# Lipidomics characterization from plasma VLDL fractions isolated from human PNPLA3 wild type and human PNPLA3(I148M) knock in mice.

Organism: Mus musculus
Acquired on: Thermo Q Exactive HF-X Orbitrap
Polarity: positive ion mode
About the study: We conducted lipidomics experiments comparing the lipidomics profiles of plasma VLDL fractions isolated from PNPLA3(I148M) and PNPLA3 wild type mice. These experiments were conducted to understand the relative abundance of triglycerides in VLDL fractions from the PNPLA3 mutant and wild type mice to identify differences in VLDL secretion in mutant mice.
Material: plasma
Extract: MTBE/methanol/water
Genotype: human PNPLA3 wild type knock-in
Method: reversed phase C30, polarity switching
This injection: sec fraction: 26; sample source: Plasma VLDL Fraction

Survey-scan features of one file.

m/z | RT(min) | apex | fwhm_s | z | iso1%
226.1802 | 5.64 | 5.4e5 | 180 | - | -
431.3845 | 5.64 | 2.1e5 | 33 | 1 | 26
538.3873 | 5.69 | 3.4e5 | 18 | 1 | 28
510.3920 | 5.96 | 2.8e5 | 12 | 1 | 27
367.2820 | 6.08 | 2.1e5 | 9 | - | -
628.1953 | 6.11 | 4.4e5 | 14 | 1 | 59
339.2870 | 6.12 | 2.4e5 | 8 | - | -
244.1908 | 6.23 | 5.0e5 | 159 | 1 | 14
256.0867 | 6.26 | 1.6e5 | 4 | - | -
393.2983 | 6.27 | 1.5e5 | 11 | - | -
328.3210 | 6.38 | 4.4e5 | 8 | - | -
474.3905 | 6.54 | 3.0e5 | 109 | - | -
374.3029 | 6.54 | 1.7e5 | 83 | - | -
225.0654 | 6.54 | 1.7e5 | 8 | - | -
266.1728 | 6.54 | 1.5e5 | 140 | - | -
223.0700 | 6.55 | 4.8e5 | 6 | - | -
430.3642 | 6.55 | 2.7e5 | 58 | - | -
288.9219 | 6.55 | 2.3e5 | 27 | - | -
443.1831 | 6.55 | 1.6e5 | 19 | - | -
393.2983 | 6.60 | 3.4e5 | 12 | 1 | 27
310.3103 | 6.61 | 2.7e5 | 8 | - | -
364.3422 | 6.64 | 2.7e5 | 122 | - | -
406.3293 | 6.66 | 4.7e5 | 106 | - | -
717.6127 | 6.66 | 1.8e5 | 84 | - | -
376.3186 | 6.67 | 2.8e5 | 103 | - | -
601.4719 | 6.67 | 2.0e5 | 62 | - | -
277.0694 | 6.67 | 1.8e5 | 31 | - | -
384.3472 | 6.70 | 3.0e5 | 119 | 1 | 34
760.6673 | 6.70 | 2.5e5 | 73 | - | -
350.2664 | 6.70 | 2.2e5 | 173 | - | -
834.6156 | 6.70 | 1.9e5 | 49 | 1 | 36
678.4712 | 6.73 | 8.8e5 | 13 | 1 | 40
716.5521 | 6.73 | 3.2e5 | 202 | - | -
703.5407 | 6.73 | 2.9e5 | 56 | - | -
688.5212 | 6.77 | 3.7e5 | 262 | - | -
541.4510 | 6.77 | 2.7e5 | 82 | - | -
629.5034 | 6.77 | 2.3e5 | 126 | - | -
392.3735 | 6.77 | 2.1e5 | 7 | - | -
375.3469 | 6.77 | 2.0e5 | 5 | - | -
645.4984 | 6.79 | 1.9e5 | 50 | - | -
408.3685 | 6.80 | 4.9e5 | 213 | - | -
760.5787 | 6.82 | 2.6e5 | 65 | - | -
717.5562 | 6.82 | 1.7e5 | 57 | - | -
529.3254 | 6.82 | 1.6e5 | 12 | - | -
454.2928 | 6.83 | 5.0e5 | 8 | 1 | 32
479.3486 | 6.83 | 2.8e5 | 10 | 1 | 28
436.3419 | 6.83 | 2.5e5 | 12 | 1 | 33
429.2404 | 6.83 | 2.2e5 | 9 | - | -
803.5438 | 6.83 | 1.8e5 | 8 | - | -
600.4686 | 6.85 | 5.7e5 | 295 | - | -
659.5140 | 6.85 | 3.5e5 | 137 | - | -
450.3582 | 6.85 | 1.6e5 | 13 | - | -
540.4475 | 6.86 | 8.0e5 | 201 | - | -
229.1993 | 6.88 | 2.6e5 | 167 | - | -
790.5898 | 6.88 | 2.5e5 | 72 | - | -
354.3367 | 6.88 | 2.3e5 | 115 | - | -
557.4457 | 6.88 | 2.0e5 | 55 | - | -
310.3103 | 6.89 | 2.6e5 | 11 | - | -
673.5297 | 6.89 | 1.9e5 | 61 | - | -
644.4949 | 6.91 | 4.3e5 | 275 | - | -
496.4211 | 6.92 | 7.9e5 | 199 | - | -
452.3948 | 6.92 | 6.3e5 | 225 | - | -
350.3264 | 6.94 | 7.9e5 | 537 | - | -
584.4738 | 6.94 | 7.4e5 | 199 | - | -
615.4878 | 6.94 | 4.1e5 | 236 | - | -
388.3421 | 6.94 | 2.5e5 | 7 | - | -
740.5773 | 6.94 | 1.9e5 | 48 | - | -
425.3667 | 6.94 | 1.6e5 | 77 | - | -
393.2979 | 6.95 | 7.9e5 | 7 | 1 | 27
371.3156 | 6.95 | 4.4e5 | 7 | 1 | 27
483.4089 | 6.98 | 4.3e5 | 79 | - | -
585.4772 | 6.98 | 2.8e5 | 162 | - | -
672.5261 | 6.99 | 4.7e5 | 200 | - | -
336.3108 | 6.99 | 3.4e5 | 368 | - | -
578.4190 | 6.99 | 2.2e5 | 9 | - | -
747.5665 | 7.01 | 1.9e5 | 56 | - | -
513.4194 | 7.02 | 2.2e5 | 88 | - | -
469.3932 | 7.04 | 2.0e5 | 60 | - | -
319.2843 | 7.07 | 1.7e5 | 78 | - | -
395.3561 | 7.08 | 2.5e5 | 195 | - | -
420.3682 | 7.10 | 1.7e5 | 118 | - | -
628.5000 | 7.13 | 5.9e5 | 203 | - | -
336.3257 | 7.13 | 2.6e5 | 80 | - | -
494.4420 | 7.13 | 1.5e5 | 10 | - | -
497.4244 | 7.19 | 2.3e5 | 198 | - | -
725.6879 | 7.23 | 3.1e5 | 42 | 1 | 37
433.3890 | 7.23 | 2.3e5 | 8 | - | -
745.6575 | 7.24 | 6.9e5 | 49 | - | -
450.4156 | 7.24 | 4.1e5 | 7 | 1 | 31
722.5893 | 7.24 | 4.0e5 | 47 | - | -
716.6304 | 7.24 | 1.7e5 | 45 | - | -
684.6128 | 7.26 | 2.1e5 | 72 | - | -
392.3737 | 7.26 | 1.7e5 | 7 | - | -
408.3086 | 7.30 | 7.9e5 | 171 | - | -
665.5973 | 7.30 | 3.6e5 | 44 | - | -
453.3983 | 7.30 | 2.0e5 | 107 | - | -
290.2837 | 7.30 | 1.6e5 | 7 | - | -
721.5859 | 7.32 | 7.5e5 | 114 | - | -
746.6765 | 7.32 | 5.0e5 | 49 | 1 | 57
739.5739 | 7.33 | 4.4e5 | 47 | - | -
761.6941 | 7.35 | 2.2e5 | 38 | 1 | 58
718.6469 | 7.36 | 8.5e5 | 45 | - | -
790.6867 | 7.36 | 6.0e5 | 49 | 1 | 30
683.6095 | 7.36 | 4.0e5 | 45 | - | -
759.6737 | 7.36 | 2.2e5 | 19 | - | -
353.3029 | 7.36 | 2.0e5 | 5 | - | -
679.6357 | 7.38 | 3.3e5 | 38 | - | -
769.7148 | 7.39 | 1.8e5 | 43 | - | -
702.2143 | 7.41 | 6.2e5 | 9 | 1 | 60
409.3121 | 7.41 | 2.2e5 | 151 | - | -
386.3418 | 7.41 | 1.7e5 | 9 | - | -
271.2267 | 7.48 | 1.8e5 | 154 | - | -
437.3609 | 7.52 | 1.8e5 | 159 | - | -
726.6116 | 7.55 | 1.9e5 | 30 | - | -
719.6499 | 7.58 | 4.0e5 | 36 | 1 | 28
666.6020 | 7.64 | 1.7e5 | 31 | - | -
312.3259 | 7.66 | 6.9e5 | 7 | 1 | 29
875.7569 | 7.66 | 1.7e5 | 26 | - | -
364.3571 | 7.67 | 4.7e5 | 7 | 1 | 27
508.4577 | 7.67 | 4.2e5 | 10 | 1 | 32
492.4029 | 7.72 | 2.1e5 | 17 | - | -
470.4208 | 7.75 | 2.3e5 | 19 | - | -
270.2427 | 7.82 | 1.9e5 | 134 | - | -
395.3133 | 7.88 | 5.7e5 | 6 | 1 | 20
538.4235 | 7.89 | 1.6e5 | 11 | - | -
436.3578 | 7.91 | 5.1e5 | 165 | - | -
364.3574 | 7.95 | 4.2e5 | 10 | 1 | 21
566.4995 | 8.08 | 2.6e5 | 10 | - | -
419.3155 | 8.26 | 1.6e5 | 78 | - | -
312.3259 | 8.28 | 5.1e5 | 7 | - | -
215.0792 | 8.37 | 2.2e5 | 340 | - | -
751.6335 | 8.39 | 4.2e5 | 12 | 1 | 52
441.2980 | 8.39 | 1.9e5 | 58 | - | -
729.6512 | 8.41 | 5.3e5 | 29 | 1 | 58
223.0701 | 8.41 | 4.4e5 | 7 | - | -
285.1308 | 8.41 | 3.7e5 | 340 | - | -
225.0655 | 8.41 | 1.6e5 | 9 | - | -
213.1096 | 8.47 | 2.2e5 | 340 | - | -
423.3452 | 8.48 | 2.1e5 | 147 | - | -
709.6821 | 8.51 | 1.5e5 | 26 | - | -
360.3236 | 8.54 | 4.7e5 | 105 | - | -
776.2334 | 8.60 | 4.5e5 | 8 | 1 | 80
790.5553 | 8.69 | 1.9e5 | 12 | 1 | 55
606.4497 | 8.70 | 2.2e5 | 10 | - | -
781.5767 | 8.72 | 2.1e5 | 8 | 1 | 50
462.2674 | 8.84 | 1.8e5 | 8 | - | -
480.2782 | 8.85 | 7.1e5 | 7 | 1 | 37
498.2887 | 8.85 | 6.5e5 | 7 | 1 | 27
738.5342 | 8.85 | 2.2e5 | 7 | 1 | 49
540.3358 | 8.85 | 1.6e5 | 7 | - | -
580.4343 | 8.91 | 5.3e5 | 10 | 1 | 40
366.3730 | 9.34 | 5.0e5 | 7 | 1 | 28
512.5042 | 9.40 | 1.7e5 | 58 | - | -
447.3453 | 9.53 | 1.6e5 | 69 | - | -
626.2159 | 9.61 | 2.3e5 | 7 | 1 | 54
466.5350 | 9.68 | 5.8e5 | 6 | 1 | 37
850.2519 | 9.85 | 3.8e5 | 7 | - | -
851.2526 | 9.85 | 3.4e5 | 7 | 1 | 84
276.1068 | 9.85 | 1.7e5 | 253 | - | -
854.5552 | 9.89 | 1.8e5 | 23 | 1 | 50
395.3501 | 9.93 | 3.8e5 | 93 | - | -
717.5556 | 9.98 | 1.9e5 | 18 | - | -
828.5545 | 10.01 | 2.1e5 | 13 | 1 | 56
226.9515 | 10.10 | 2.2e5 | 204 | - | -
322.2528 | 10.13 | 1.5e5 | 26 | - | -
205.1296 | 10.16 | 4.7e5 | 397 | - | -
255.1063 | 10.16 | 4.2e5 | 218 | - | -
681.5825 | 10.20 | 2.0e5 | 44 | - | -
746.6586 | 10.21 | 2.1e5 | 41 | - | -
878.5709 | 10.24 | 1.9e5 | 9 | 1 | 72
745.6574 | 10.26 | 4.3e5 | 57 | - | -
674.6202 | 10.26 | 3.4e5 | 40 | 1 | 66
639.5827 | 10.29 | 1.8e5 | 36 | 1 | 49
675.5443 | 10.33 | 6.8e5 | 11 | 1 | 41
754.5391 | 10.36 | 3.1e5 | 16 | 1 | 39
362.1509 | 10.38 | 3.2e5 | 349 | - | -
778.5388 | 10.42 | 6.9e5 | 10 | 1 | 54
830.5547 | 10.42 | 2.6e5 | 11 | 1 | 48
637.6248 | 10.44 | 6.3e5 | 34 | 1 | 47
772.5494 | 10.44 | 2.9e5 | 8 | 1 | 53
221.1398 | 10.47 | 2.7e5 | 309 | - | -
801.5987 | 10.51 | 5.0e5 | 11 | 1 | 56
783.5934 | 10.58 | 2.4e5 | 7 | 1 | 53
705.5550 | 10.58 | 1.8e5 | 9 | 1 | 62
553.3903 | 10.58 | 1.5e5 | 9 | - | -
327.1777 | 10.58 | 1.5e5 | 268 | - | -
531.4080 | 10.60 | 2.1e5 | 10 | 1 | 50
329.1934 | 10.63 | 1.7e5 | 306 | - | -
277.1406 | 10.64 | 1.9e5 | 280 | - | -
684.6124 | 10.74 | 3.3e5 | 44 | - | -
226.0120 | 10.80 | 1.9e5 | 6 | - | -
754.5388 | 10.85 | 6.7e5 | 11 | 1 | 45
874.5574 | 10.85 | 2.8e5 | 9 | 1 | 39
706.5943 | 10.86 | 2.0e5 | 34 | - | -
705.5909 | 10.91 | 3.7e5 | 49 | - | -
536.1656 | 10.94 | 2.5e5 | 9 | 1 | 56
801.5988 | 10.98 | 6.7e5 | 10 | 1 | 35
209.1398 | 10.98 | 4.1e5 | 333 | - | -
608.4654 | 11.00 | 8.0e5 | 11 | 1 | 41
209.1007 | 11.00 | 5.6e5 | 281 | - | -
663.6405 | 11.00 | 1.6e5 | 20 | - | -
226.1743 | 11.01 | 4.5e5 | 317 | - | -
252.1810 | 11.01 | 1.7e5 | 332 | - | -
297.2034 | 11.01 | 1.5e5 | 138 | - | -
277.2385 | 11.02 | 1.9e5 | 216 | - | -
852.5521 | 11.02 | 1.5e5 | 11 | - | -
493.4732 | 11.04 | 6.2e5 | 260 | - | -
774.5648 | 11.04 | 4.8e5 | 8 | 1 | 47
227.1502 | 11.04 | 3.9e5 | 351 | - | -
700.2347 | 11.04 | 1.9e5 | 8 | - | -
701.2360 | 11.04 | 1.5e5 | 5 | - | -
924.2707 | 11.08 | 2.4e5 | 7 | - | -
925.2717 | 11.08 | 2.4e5 | 6 | 1 | 63
727.5757 | 11.08 | 1.9e5 | 11 | 1 | 53
900.5603 | 11.11 | 1.7e5 | 8 | 1 | 58
299.1825 | 11.22 | 3.7e5 | 316 | - | -
686.6263 | 11.22 | 1.6e5 | 41 | - | -
204.0980 | 11.23 | 6.5e5 | 666 | - | -
303.1175 | 11.23 | 5.6e5 | 234 | - | -
429.3728 | 11.23 | 2.7e5 | 92 | - | -
267.1815 | 11.23 | 2.7e5 | 234 | - | -
253.1273 | 11.23 | 2.4e5 | 239 | - | -
223.1186 | 11.23 | 2.4e5 | 234 | - | -
721.5861 | 11.25 | 5.6e5 | 43 | 1 | 62
778.5370 | 11.25 | 4.3e5 | 16 | 1 | 53
226.1299 | 11.25 | 1.6e5 | 265 | - | -
337.2345 | 11.25 | 1.6e5 | 78 | - | -
283.0803 | 11.26 | 2.0e5 | 237 | - | -
224.1502 | 11.32 | 1.5e5 | 203 | - | -
255.1815 | 11.35 | 2.3e5 | 173 | - | -
201.6379 | 11.35 | 1.7e5 | 10 | - | -
229.1659 | 11.35 | 1.6e5 | 116 | - | -
828.5521 | 11.36 | 4.1e5 | 10 | 1 | 46
856.5853 | 11.36 | 2.8e5 | 13 | 1 | 50
255.2179 | 11.36 | 1.7e5 | 141 | - | -
253.1659 | 11.38 | 6.9e5 | 357 | 1 | 13
231.1451 | 11.38 | 2.2e5 | 317 | - | -
734.5785 | 11.39 | 2.4e5 | 6 | - | -
226.1912 | 11.44 | 2.0e5 | 228 | - | -
259.1401 | 11.44 | 1.8e5 | 280 | - | -
257.1722 | 11.45 | 1.6e5 | 226 | - | -
818.5701 | 11.47 | 5.9e5 | 13 | 1 | 55
215.1140 | 11.47 | 2.7e5 | 340 | - | -
494.4765 | 11.47 | 2.2e5 | 202 | - | -
331.1725 | 11.47 | 2.0e5 | 270 | - | -
833.5876 | 11.47 | 1.7e5 | 10 | - | -
881.5160 | 11.48 | 2.8e5 | 7 | - | -
859.5340 | 11.49 | 6.2e5 | 6 | 1 | 43
719.5712 | 11.49 | 6.1e5 | 9 | 1 | 48
540.5357 | 11.49 | 1.8e5 | 47 | - | -
405.1255 | 11.49 | 1.6e5 | 12 | - | -
231.1201 | 11.49 | 1.6e5 | 75 | - | -
241.2023 | 11.52 | 3.0e5 | 241 | - | -
786.6850 | 11.52 | 2.1e5 | 32 | - | -
257.1244 | 11.54 | 2.5e5 | 229 | - | -
268.1098 | 11.54 | 2.2e5 | 187 | - | -
802.5361 | 11.54 | 1.7e5 | 11 | - | -
760.6659 | 11.55 | 2.6e5 | 45 | - | -
251.1115 | 11.55 | 2.3e5 | 246 | - | -
310.2351 | 11.55 | 1.9e5 | 81 | - | -
207.0854 | 11.55 | 1.7e5 | 281 | - | -
269.1607 | 11.55 | 1.5e5 | 160 | - | -
739.5722 | 11.57 | 2.8e5 | 47 | 1 | 45
251.1501 | 11.58 | 2.7e5 | 253 | - | -
392.3135 | 11.58 | 1.5e5 | 48 | - | -
625.5196 | 11.60 | 4.4e5 | 8 | 1 | 49
214.1300 | 11.60 | 2.2e5 | 285 | - | -
907.5309 | 11.60 | 2.1e5 | 6 | - | -
243.1453 | 11.60 | 2.1e5 | 347 | - | -
726.6112 | 11.60 | 1.7e5 | 39 | - | -
254.1610 | 11.60 | 1.6e5 | 97 | - | -
250.1778 | 11.61 | 4.9e5 | 366 | - | -
705.6393 | 11.61 | 3.3e5 | 35 | - | -
885.5503 | 11.61 | 3.0e5 | 8 | 1 | 46
213.1598 | 11.61 | 2.7e5 | 306 | - | -
339.1390 | 11.61 | 1.7e5 | 96 | - | -
275.1237 | 11.64 | 2.3e5 | 209 | - | -
243.1563 | 11.64 | 2.3e5 | 182 | - | -
204.1595 | 11.64 | 1.6e5 | 89 | - | -
240.1148 | 11.66 | 2.5e5 | 225 | - | -
835.5343 | 11.66 | 2.1e5 | 7 | 1 | 38
803.6061 | 11.66 | 2.0e5 | 9 | 1 | 74
852.5602 | 11.67 | 7.6e5 | 7 | 1 | 52
211.1169 | 11.67 | 7.4e5 | 283 | - | -
575.5036 | 11.67 | 3.7e5 | 7 | 1 | 45
344.1761 | 11.67 | 1.9e5 | 80 | - | -
341.2662 | 11.69 | 2.3e5 | 158 | - | -
280.1761 | 11.69 | 1.5e5 | 86 | - | -
237.0961 | 11.71 | 2.0e5 | 157 | - | -
235.1301 | 11.71 | 1.8e5 | 254 | - | -
339.1776 | 11.71 | 1.6e5 | 235 | - | -
393.3392 | 11.73 | 3.0e5 | 8 | - | -
213.0983 | 11.74 | 1.5e5 | 328 | - | -
878.5761 | 11.77 | 3.4e5 | 9 | 1 | 58
229.1547 | 11.77 | 1.9e5 | 240 | - | -
240.1453 | 11.77 | 1.7e5 | 311 | - | -
225.1348 | 11.79 | 6.6e5 | 414 | - | -
254.0941 | 11.79 | 2.1e5 | 262 | - | -
601.5195 | 11.79 | 2.0e5 | 6 | - | -
369.2978 | 11.82 | 1.5e5 | 173 | - | -
239.1866 | 11.83 | 7.9e5 | 328 | - | -
215.1504 | 11.83 | 3.7e5 | 362 | - | -
293.2334 | 11.83 | 2.8e5 | 326 | - | -
269.1720 | 11.83 | 2.3e5 | 346 | - | -
255.0854 | 11.83 | 2.0e5 | 213 | - | -
457.2774 | 11.83 | 1.6e5 | 149 | - | -
236.1870 | 11.85 | 2.3e5 | 313 | - | -
323.2984 | 11.86 | 2.8e5 | 356 | - | -
299.1099 | 11.88 | 4.8e5 | 378 | - | -
237.1710 | 11.88 | 4.1e5 | 258 | - | -
809.5772 | 11.88 | 3.0e5 | 8 | - | -
498.4004 | 11.88 | 2.4e5 | 251 | - | -
331.1125 | 11.88 | 2.3e5 | 227 | - | -
245.1720 | 11.88 | 2.0e5 | 89 | - | -
244.1656 | 11.88 | 1.7e5 | 142 | - | -
371.2769 | 11.89 | 3.9e5 | 203 | 1 | 19
203.1391 | 11.89 | 2.0e5 | 299 | - | -
902.5764 | 11.89 | 1.8e5 | 11 | - | -
747.5654 | 11.89 | 1.7e5 | 15 | - | -
325.1616 | 11.91 | 1.8e5 | 99 | - | -
816.5911 | 11.92 | 2.4e5 | 12 | 1 | 61
355.2817 | 11.94 | 4.5e5 | 219 | - | -
333.2998 | 11.94 | 2.7e5 | 349 | - | -
325.1981 | 11.94 | 1.9e5 | 105 | - | -
273.1670 | 11.95 | 4.9e5 | 341 | - | -
778.5365 | 11.95 | 2.0e5 | 11 | 1 | 68
399.3084 | 11.96 | 3.0e5 | 106 | - | -
549.5360 | 11.96 | 2.2e5 | 106 | - | -
267.2180 | 11.96 | 1.9e5 | 139 | - | -
231.0936 | 11.96 | 1.8e5 | 101 | - | -
279.2179 | 11.98 | 3.6e5 | 340 | - | -
219.1449 | 11.98 | 2.1e5 | 214 | - | -
237.1344 | 11.98 | 2.0e5 | 341 | - | -
212.1587 | 11.98 | 1.7e5 | 217 | - | -
265.1658 | 11.98 | 1.6e5 | 178 | - | -
217.1047 | 11.99 | 8.6e5 | 260 | - | -
207.1242 | 11.99 | 3.1e5 | 255 | - | -
227.1755 | 11.99 | 2.3e5 | 250 | - | -
283.2244 | 11.99 | 1.9e5 | 342 | - | -
744.7015 | 12.01 | 3.4e5 | 10 | - | -
227.1869 | 12.01 | 2.7e5 | 104 | - | -
261.1310 | 12.01 | 2.1e5 | 99 | - | -
253.2023 | 12.01 | 2.0e5 | 262 | - | -
243.1089 | 12.01 | 1.9e5 | 215 | - | -
297.1219 | 12.01 | 1.8e5 | 84 | - | -
231.1350 | 12.01 | 1.6e5 | 90 | - | -
392.2879 | 12.01 | 1.5e5 | 30 | - | -
847.6041 | 12.02 | 6.9e5 | 8 | 1 | 45
218.1330 | 12.02 | 2.9e5 | 108 | - | -
359.1674 | 12.02 | 1.9e5 | 68 | - | -
350.2982 | 12.02 | 1.8e5 | 26 | - | -
323.2189 | 12.02 | 1.5e5 | 55 | - | -
570.5473 | 12.04 | 4.4e5 | 8 | 1 | 41
731.6872 | 12.04 | 3.1e5 | 14 | - | -
758.6775 | 12.04 | 3.1e5 | 10 | - | -
207.1604 | 12.04 | 2.3e5 | 134 | - | -
235.1551 | 12.04 | 2.0e5 | 171 | - | -
205.1449 | 12.05 | 2.5e5 | 271 | - | -
411.3511 | 12.05 | 2.2e5 | 244 | - | -
766.5751 | 12.05 | 1.8e5 | 8 | - | -
279.2543 | 12.07 | 4.1e5 | 319 | - | -
367.3248 | 12.07 | 3.1e5 | 248 | - | -
787.7112 | 12.07 | 2.6e5 | 8 | - | -
522.5080 | 12.07 | 2.3e5 | 142 | - | -
232.1545 | 12.07 | 1.6e5 | 78 | - | -
770.6905 | 12.08 | 9.1e5 | 11 | 1 | 36
709.6916 | 12.08 | 4.8e5 | 22 | - | -
798.7208 | 12.08 | 4.3e5 | 7 | - | -
814.7155 | 12.08 | 4.1e5 | 10 | 1 | 64
377.3261 | 12.08 | 4.0e5 | 361 | - | -
281.1971 | 12.08 | 3.8e5 | 73 | - | -
508.5822 | 12.08 | 3.5e5 | 5 | - | -
251.1866 | 12.08 | 3.1e5 | 256 | - | -
213.1962 | 12.08 | 2.4e5 | 317 | - | -
477.4783 | 12.08 | 2.1e5 | 96 | - | -
319.1726 | 12.08 | 1.9e5 | 41 | - | -
211.1805 | 12.08 | 1.8e5 | 164 | - | -
341.1932 | 12.08 | 1.8e5 | 242 | - | -
210.1602 | 12.08 | 1.6e5 | 91 | - | -
265.2387 | 12.08 | 1.5e5 | 140 | - | -
769.6920 | 12.10 | 8.1e5 | 8 | - | -
753.7204 | 12.10 | 7.5e5 | 6 | 1 | 46
755.6778 | 12.10 | 4.8e5 | 8 | - | -
759.6766 | 12.10 | 3.4e5 | 9 | - | -
246.1279 | 12.10 | 3.0e5 | 236 | - | -
800.7252 | 12.10 | 2.6e5 | 9 | - | -
253.1407 | 12.10 | 2.6e5 | 159 | - | -
269.0645 | 12.11 | 3.2e5 | 4 | - | -
393.3207 | 12.11 | 1.9e5 | 93 | - | -
878.5759 | 12.13 | 5.1e5 | 4 | - | -
224.8716 | 12.13 | 3.8e5 | 9 | - | -
669.6214 | 12.14 | 3.1e5 | 23 | - | -
224.8759 | 12.15 | 7.0e5 | 18 | - | -
454.3742 | 12.15 | 6.2e5 | 286 | - | -
766.5694 | 12.15 | 5.2e5 | 6 | - | -
890.5229 | 12.15 | 4.3e5 | 11 | - | -
439.3826 | 12.15 | 3.6e5 | 229 | - | -
301.4893 | 12.15 | 2.7e5 | 18 | - | -
230.1237 | 12.15 | 2.6e5 | 9 | - | -
254.1243 | 12.17 | 2.3e5 | 28 | - | -
